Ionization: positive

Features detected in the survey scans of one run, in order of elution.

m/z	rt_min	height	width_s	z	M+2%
262.870	0.08	6.1e0	5	-	-
139.962	0.08	1.3e1	7	-	-
112.957	0.10	1.1e1	4	-	-
158.001	0.11	1.6e1	7	-	-
116.973	0.11	4.1e0	6	-	-
117.936	0.12	2.0e1	6	-	-
143.960	0.14	1.8e1	4	-	-
102.019	0.15	6.1e0	5	-	-
281.061	0.17	5.1e0	7	-	-
107.950	0.19	8.7e0	4	-	-
117.933	0.20	1.5e1	4	-	-
118.945	0.22	7.1e0	6	-	-
246.868	0.23	7.1e0	3	-	-
102.013	0.23	4.1e0	3	-	-
143.960	0.24	2.9e1	8	-	-
111.020	0.24	9.1e0	5	-	-
100.932	0.25	6.1e0	6	-	-
101.969	0.25	4.1e0	5	-	-
158.007	0.25	1.7e1	6	-	-
146.941	0.25	6.1e0	7	-	-
130.007	0.26	6.1e0	4	-	-
140.959	0.26	5.1e0	4	-	-
408.764	0.26	4.1e0	3	-	-
156.965	0.27	1.1e1	8	-	-
158.001	0.28	1.1e1	7	-	-
135.944	0.28	1.0e1	8	-	-
112.960	0.30	1.0e1	5	-	-
102.013	0.30	5.1e0	3	-	-
114.973	0.31	1.2e1	4	-	-
297.089	0.32	5.1e0	5	-	-
130.013	0.33	4.1e0	4	-	-
128.954	0.34	3.9e1	6	-	-
107.950	0.34	8.1e0	7	-	-
186.962	0.35	3.1e1	4	-	-
159.961	0.36	1.0e1	5	-	-
115.967	0.37	5.1e0	4	-	-
111.031	0.39	4.1e0	3	-	-
179.065	0.39	3.0e0	3	-	-
182.989	0.40	9.0e0	3	-	-
163.097	0.42	5.1e0	12	-	-
111.969	0.42	4.1e0	5	-	-
100.934	0.42	3.0e0	6	-	-
159.964	0.44	1.2e1	5	-	-
140.962	0.44	5.1e0	4	-	-
153.947	0.44	3.7e0	5	-	-
143.959	0.46	2.7e1	5	-	-
195.915	0.46	7.8e0	5	-	-
130.009	0.47	8.1e0	3	-	-
208.943	0.47	4.1e0	5	-	-
142.964	0.47	1.5e1	5	-	-
102.016	0.47	9.1e0	7	-	-
102.011	0.48	6.8e0	5	-	-
155.008	0.48	5.1e0	5	-	-
131.931	0.48	3.0e0	5	-	-
263.863	0.50	7.6e0	4	-	-
145.934	0.52	2.6e1	7	-	-
184.988	0.52	5.1e0	4	-	-
131.931	0.53	3.0e0	5	-	-
151.955	0.54	6.1e0	3	-	-
156.972	0.54	6.1e0	3	-	-
117.935	0.56	2.1e1	6	-	-
128.952	0.58	3.6e1	7	-	-
102.012	0.58	8.1e0	5	-	-
186.958	0.60	3.2e1	10	-	-
149.950	0.60	8.1e0	3	-	-
130.007	0.60	8.1e0	2	-	-
102.090	0.60	3.0e0	4	-	-
179.077	0.61	3.0e0	5	-	-
112.957	0.62	1.0e1	4	-	-
258.888	0.63	1.3e1	11	-	-
154.964	0.63	4.1e0	3	-	-
126.953	0.64	4.1e0	6	-	-
156.971	0.67	6.9e0	5	-	-
129.139	0.68	1.4e1	4	-	-
496.910	0.71	4.3e1	3	-	-
330.852	0.71	4.3e1	4	-	-
785.808	0.71	3.2e1	3	-	-
704.783	0.71	3.1e1	3	-	-
153.035	0.71	2.9e1	3	-	-
387.893	0.71	2.5e1	4	-	-
116.987	0.71	2.1e1	4	-	-
244.004	0.71	1.4e1	3	-	-
152.041	0.72	3.2e1	3	-	-
870.811	0.72	2.9e1	3	-	-
872.800	0.72	2.9e1	4	-	-
130.019	0.72	2.8e1	3	-	-
706.780	0.72	8.8e0	4	-	-
265.933	0.73	3.9e1	3	-	-
450.904	0.73	2.7e1	3	-	-
110.679	0.73	2.4e1	3	-	-
110.319	0.73	1.9e1	3	-	-
149.956	0.74	2.3e1	5	-	-
133.062	0.84	3.2e1	4	-	-
118.087	0.86	2.5e1	4	-	-
176.891	0.86	2.1e1	4	-	-
305.142	0.92	1.9e1	3	-	-
351.072	0.92	1.8e1	5	-	-
414.042	0.93	2.9e1	3	-	-
219.099	0.94	4.0e1	2	-	-
112.052	0.94	3.4e1	3	-	-
542.121	0.94	2.1e1	4	-	-
645.172	0.95	4.2e1	2	-	-
360.149	0.95	2.4e1	3	-	-
106.054	0.95	1.8e1	3	-	-
120.066	0.95	1.6e1	4	-	-
455.006	0.96	2.1e1	3	-	-
306.004	0.96	2.0e1	4	-	-
799.138	0.96	1.5e1	4	-	-
106.050	0.98	9.1e0	6	-	-
501.028	1.01	2.2e1	3	-	-
212.844	1.01	1.3e1	6	-	-
141.966	1.01	1.2e1	5	-	-
147.081	1.02	2.3e1	4	-	-
145.043	1.03	1.2e1	5	-	-
523.977	1.03	9.1e0	6	-	-
138.053	1.04	1.8e1	4	-	-
576.086	1.04	1.4e1	2	-	-
115.039	1.04	1.2e1	4	-	-
613.140	1.04	1.1e1	4	-	-
265.014	1.05	2.1e1	4	-	-
264.025	1.05	1.8e1	4	-	-
322.973	1.06	2.1e1	5	-	-
138.058	1.06	1.8e1	5	-	-
130.049	1.07	2.2e1	8	-	-
133.064	1.07	9.4e0	7	-	-
102.056	1.07	1.0e1	4	-	-
613.151	1.07	1.0e1	3	-	-
306.012	1.08	1.1e1	4	-	-
130.964	1.08	1.0e1	6	-	-
109.026	1.09	6.1e0	6	-	-
147.074	1.10	1.5e1	4	-	-
460.201	1.10	7.1e0	4	-	-
332.150	1.10	3.0e0	5	-	-
321.969	1.12	2.6e1	4	-	-
146.092	1.12	6.1e0	9	-	-
125.025	1.13	1.3e1	6	-	-
169.015	1.14	4.2e1	6	-	-
111.044	1.14	1.0e1	4	-	-
101.022	1.14	6.1e0	4	-	-
558.078	1.14	3.0e0	5	-	-
363.000	1.16	3.0e1	5	-	-
114.976	1.16	1.0e1	4	-	-
601.055	1.16	7.0e0	4	-	-
325.043	1.18	3.3e1	3	-	-
247.044	1.18	2.3e1	4	-	-
143.033	1.18	2.1e1	8	-	-
202.950	1.18	1.1e1	4	-	-
276.125	1.19	2.9e1	3	-	-
141.020	1.19	1.4e1	5	-	-
105.110	1.19	5.1e0	7	-	-
130.053	1.20	1.7e1	7	-	-
138.055	1.20	8.1e0	6	-	-
159.958	1.20	6.4e0	4	-	-
158.966	1.21	3.1e1	6	-	-
157.017	1.23	1.3e1	5	-	-
277.110	1.24	3.0e1	6	-	-
117.934	1.24	9.1e0	5	-	-
242.989	1.25	4.2e1	7	-	-
396.028	1.25	1.1e1	5	-	-
241.975	1.26	1.1e1	5	-	-
264.025	1.27	1.0e1	5	-	-
365.117	1.27	9.1e0	4	-	-
404.969	1.27	5.1e0	8	-	-
128.953	1.28	2.1e1	7	-	-
297.093	1.28	6.1e0	6	-	-
118.948	1.29	4.1e0	5	-	-
259.967	1.29	1.2e1	5	-	-
136.066	1.30	3.8e1	3	-	-
101.022	1.30	1.3e1	5	-	-
261.061	1.31	1.7e1	3	-	-
141.019	1.31	9.5e0	4	-	-
130.049	1.32	2.1e1	6	-	-
139.965	1.32	5.1e0	7	-	-
279.035	1.33	5.1e0	5	-	-
130.968	1.34	2.4e1	9	-	-
133.030	1.34	1.4e1	2	-	-
147.074	1.34	1.0e1	7	-	-
613.151	1.34	8.4e0	3	-	-
158.964	1.34	3.7e1	4	-	-
113.967	1.34	2.5e1	10	-	-
128.956	1.35	2.3e1	4	-	-
277.038	1.37	4.2e1	7	-	-
114.976	1.37	1.2e1	4	-	-
102.057	1.38	8.1e0	3	-	-
117.940	1.38	7.4e0	5	-	-
115.040	1.39	1.0e1	3	-	-
349.968	1.39	5.1e0	5	-	-
141.962	1.40	4.3e1	6	-	-
135.029	1.40	5.1e0	4	-	-
383.084	1.40	5.1e0	6	-	-
114.073	1.41	6.1e0	5	-	-
104.053	1.42	3.6e1	6	-	-
130.970	1.43	2.1e1	7	-	-
215.024	1.43	1.4e1	3	-	-
431.968	1.43	1.1e1	3	-	-
142.962	1.43	7.1e0	4	-	-
343.945	1.44	7.1e0	4	-	-
116.072	1.44	4.1e0	4	-	-
202.949	1.45	8.7e0	3	-	-
407.007	1.45	7.1e0	3	-	-
222.065	1.45	2.8e1	3	-	-
381.084	1.46	2.7e1	5	-	-
461.971	1.46	1.9e1	6	-	-
158.966	1.47	2.9e1	6	-	-
175.026	1.47	1.7e1	5	-	-
308.092	1.47	1.6e1	6	-	-
228.054	1.47	1.5e1	6	-	-
125.025	1.49	3.8e1	7	1	-
227.018	1.49	3.8e1	4	-	-
130.046	1.49	1.1e1	5	-	-
143.036	1.50	3.8e1	3	-	-
405.990	1.50	3.4e1	5	-	-
113.024	1.51	4.1e1	6	-	-
141.019	1.51	2.7e1	3	-	-
409.020	1.51	2.2e1	5	-	-
391.982	1.51	1.7e1	4	-	-
273.946	1.51	6.1e0	3	-	-
130.965	1.52	2.1e1	6	-	-
147.028	1.52	2.0e1	3	-	-
143.956	1.52	1.7e1	6	-	-
140.010	1.52	1.2e1	4	-	-
111.008	1.53	4.2e1	7	-	-
157.016	1.53	3.3e1	7	-	-
408.008	1.53	6.1e0	5	-	-
191.979	1.54	7.1e0	4	-	-
201.956	1.55	3.7e1	9	-	-
335.954	1.55	3.1e1	3	-	-
381.087	1.55	1.7e1	6	-	-
264.969	1.55	9.6e0	3	-	-
484.116	1.55	8.1e0	5	-	-
307.084	1.56	3.1e1	10	-	-
102.047	1.56	3.0e0	5	-	-
682.920	1.56	1.2e1	4	-	-
182.968	1.56	4.1e0	4	-	-
307.077	1.58	3.2e1	6	-	-
128.951	1.58	1.8e1	7	-	-
322.085	1.59	1.1e1	4	-	-
116.071	1.59	6.1e0	6	-	-
102.091	1.59	5.1e0	5	-	-
115.041	1.60	8.1e0	2	-	-
447.983	1.60	4.1e0	3	-	-
113.964	1.61	3.2e1	8	-	-
139.962	1.62	7.1e0	4	-	-
451.979	1.62	6.1e0	2	-	-
193.938	1.62	6.1e0	6	-	-
157.011	1.63	1.1e1	4	-	-
130.967	1.64	2.8e1	4	-	-
158.001	1.64	6.1e0	4	-	-
415.085	1.65	5.1e0	2	-	-
101.966	1.65	5.1e0	4	-	-
145.054	1.65	3.0e0	4	-	-
130.053	1.67	2.5e1	7	-	-
128.956	1.67	2.3e1	6	-	-
135.944	1.67	6.1e0	4	-	-
111.973	1.67	4.1e0	4	-	-
303.887	1.67	3.0e0	4	-	-
128.952	1.68	3.2e1	6	-	-
143.959	1.68	2.2e1	7	-	-
184.961	1.68	6.1e0	4	-	-
256.128	1.69	1.9e1	4	-	-
130.048	1.70	2.7e1	5	-	-
139.958	1.71	8.1e0	2	-	-
121.061	1.72	1.0e1	3	-	-
246.145	1.72	7.1e0	4	-	-
107.954	1.72	4.1e0	5	-	-
111.009	1.73	5.1e0	5	-	-
166.062	1.73	3.8e1	3	-	-
143.032	1.74	8.4e0	4	-	-
289.971	1.74	4.1e0	6	-	-
139.007	1.75	1.5e1	4	-	-
170.082	1.76	3.4e1	4	-	-
292.139	1.76	9.4e0	4	-	-
104.113	1.76	6.1e0	5	-	-
114.974	1.77	1.5e1	7	-	-
156.967	1.77	1.1e1	4	-	-
163.938	1.77	6.1e0	5	-	-
147.047	1.78	1.7e1	4	-	-
127.036	1.78	9.1e0	5	-	-
115.036	1.78	7.6e0	5	-	-
147.956	1.78	3.0e0	5	-	-
385.082	1.78	3.8e1	4	-	-
121.065	1.78	3.2e1	3	-	-
158.002	1.78	9.1e0	3	-	-
106.053	1.78	4.1e0	3	-	-
149.950	1.78	4.1e0	4	-	-
102.129	1.78	3.0e0	5	-	-
383.035	1.79	4.1e0	4	-	-
219.141	1.81	1.1e1	4	-	-
188.093	1.81	1.0e1	3	-	-
141.958	1.82	4.1e1	6	-	-
128.952	1.83	3.5e1	7	-	-
112.955	1.83	9.1e0	8	-	-
215.135	1.83	6.7e0	4	-	-
297.105	1.84	1.0e1	4	-	-
130.967	1.85	3.4e1	13	-	-
205.036	1.85	2.2e1	6	-	-
113.966	1.86	3.9e1	7	-	-
309.095	1.86	2.1e1	3	-	-
115.964	1.86	1.1e1	7	-	-
353.015	1.86	5.8e0	4	-	-
538.126	1.87	3.8e1	7	-	-
119.049	1.87	3.5e1	3	-	-
298.570	1.87	2.9e1	4	-	-
152.059	1.87	2.5e1	3	-	-
275.562	1.88	2.6e1	5	-	-
145.968	1.88	1.4e1	2	-	-
535.185	1.88	9.1e0	3	-	-
145.039	1.88	7.1e0	4	-	-
335.039	1.88	7.1e0	3	-	-
189.959	1.89	3.9e1	4	-	-
219.136	1.89	3.1e1	2	-	-
275.023	1.89	2.8e1	3	-	-
643.173	1.89	1.3e1	3	-	-
213.129	1.89	1.0e1	5	-	-
269.159	1.89	3.0e1	3	-	-
102.031	1.89	8.1e0	5	-	-
124.045	1.89	8.1e0	3	-	-
142.048	1.91	2.3e1	3	-	-
514.102	1.91	8.1e0	5	-	-
210.035	1.91	7.3e0	3	-	-
128.956	1.92	3.2e1	7	-	-
111.017	1.92	1.1e1	3	-	-
515.097	1.92	3.0e0	4	-	-
189.121	1.93	2.0e1	3	-	-
169.014	1.94	3.1e1	6	-	-
113.964	1.94	2.7e1	2	-	-
357.220	1.95	2.0e1	3	-	-
112.961	1.96	7.1e0	5	-	-
101.024	1.96	5.4e0	6	-	-
588.121	1.97	1.6e1	2	-	-
130.004	1.97	5.1e0	4	-	-
129.101	1.97	3.0e0	3	-	-
128.030	2.00	4.1e0	3	-	-
153.076	2.01	7.8e0	3	-	-
127.044	2.01	4.1e0	2	-	-
489.214	2.01	3.0e0	4	-	-
141.064	2.03	5.1e0	3	-	-
111.025	2.04	1.3e1	4	-	-
545.138	2.04	4.1e0	3	-	-
116.075	2.05	1.6e1	4	-	-
140.996	2.06	5.1e0	4	-	-
136.067	2.07	1.2e1	2	-	-
183.078	2.07	5.1e0	5	-	-
159.966	2.08	1.1e1	3	-	-
322.082	2.08	1.0e1	3	-	-
446.207	2.09	3.0e0	4	-	-
145.924	2.10	1.1e1	4	-	-
100.510	2.10	6.1e0	5	-	-
308.087	2.10	5.1e0	4	-	-
111.968	2.10	4.1e0	4	-	-
261.144	2.11	3.2e1	4	-	-
129.946	2.11	3.0e0	6	-	-
130.969	2.11	4.0e1	14	-	-
128.958	2.11	3.3e1	7	-	-
147.078	2.12	4.1e0	6	-	-
179.071	2.13	5.1e0	3	-	-
124.952	2.13	3.0e0	3	-	-
139.027	2.14	4.1e0	4	-	-
340.026	2.16	8.4e0	3	-	-
202.951	2.16	8.1e0	5	-	-
130.049	2.16	6.1e0	11	-	-
175.115	2.16	4.6e0	4	-	-
114.970	2.16	1.5e1	3	-	-
123.045	2.16	1.3e1	4	-	-
151.045	2.16	8.1e0	3	-	-
130.009	2.16	5.1e0	4	-	-
478.110	2.17	2.6e1	3	-	-
574.145	2.17	9.6e0	4	-	-
112.958	2.18	8.3e0	3	-	-
135.942	2.20	8.1e0	4	-	-
208.058	2.20	6.1e0	5	-	-
193.925	2.20	5.1e0	6	-	-
130.088	2.20	4.1e0	3	-	-
114.075	2.21	4.3e0	3	-	-
143.038	2.22	6.1e0	6	-	-
307.589	2.22	5.1e0	4	-	-
194.113	2.22	4.1e0	4	-	-
151.099	2.22	1.9e1	3	-	-
304.154	2.22	6.1e0	5	-	-
412.045	2.24	1.1e1	4	-	-
117.934	2.25	1.1e1	10	-	-
298.090	2.25	5.1e0	4	-	-
491.195	2.26	1.8e1	3	-	-
130.046	2.27	4.1e0	4	-	-
153.043	2.27	3.0e0	4	-	-
345.216	2.27	4.1e0	4	-	-
109.030	2.29	8.1e0	4	-	-
411.161	2.29	5.1e0	5	-	-
307.080	2.30	1.4e1	6	-	-
490.140	2.30	1.1e1	3	-	-
143.961	2.30	1.1e1	12	-	-
141.056	2.30	9.1e0	2	-	-
115.971	2.30	6.1e0	4	-	-
303.889	2.31	5.1e0	5	-	-
398.157	2.31	4.2e0	2	-	-
128.954	2.32	4.2e1	25	-	-
348.172	2.32	9.1e0	5	-	-
120.079	2.32	8.1e0	5	-	-
102.018	2.33	8.1e0	3	-	-
351.083	2.33	4.1e0	4	-	-
